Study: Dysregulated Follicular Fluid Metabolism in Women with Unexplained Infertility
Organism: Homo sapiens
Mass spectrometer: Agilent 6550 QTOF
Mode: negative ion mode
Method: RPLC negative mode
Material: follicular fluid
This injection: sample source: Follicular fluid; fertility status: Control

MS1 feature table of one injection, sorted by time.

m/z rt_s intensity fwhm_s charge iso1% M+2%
194.9017 8 4.7e2 10 - - -
208.8363 10 3.2e2 10 - - -
144.9883 11 3.7e2 11 - - -
152.8803 15 5.1e2 9 - - -
408.8916 15 4.9e2 13 - - -
244.9761 15 3.9e2 11 - - -
318.9761 15 3.8e2 10 - - -
144.9421 15 3.2e2 13 - - -
242.9824 16 6.6e2 22 - - -
157.9004 16 4.1e2 11 - - -
286.8699 16 3.7e2 8 - - -
252.9362 18 5.6e2 44 - - -
286.8743 18 5.5e2 13 - - -
308.9893 18 4.2e2 21 - - -
310.9077 18 3.5e2 15 - - -
230.8978 18 3.2e2 6 - - -
212.8900 19 4.4e2 18 - - -
202.8231 19 3.7e2 22 - - -
148.9426 19 3.0e2 10 - - -
200.9540 19 2.6e2 13 - - -
112.9024 20 7.4e2 18 - - -
248.9899 20 4.7e2 12 - - -
270.7871 20 4.3e2 7 - - -
332.9058 20 4.1e2 10 - - -
209.8289 21 5.2e2 13 - - -
270.8594 21 4.5e2 11 - - -
140.9908 21 3.7e2 11 - - -
300.9856 21 3.1e2 9 - - -
191.8115 21 2.8e2 7 - - -
276.9271 21 2.7e2 19 - - -
180.9745 22 8.5e2 12 - - -
181.8924 22 5.2e2 39 - - -
306.9947 22 4.2e2 13 - - -
266.9829 23 5.0e2 15 - - -
187.8659 23 3.2e2 10 - - -
121.0259 24 5.1e2 21 - - -
324.9856 24 4.1e2 17 - - -
137.0196 24 3.7e2 12 - - -
155.9061 25 7.3e2 46 - - -
258.7592 25 4.0e2 12 - - -
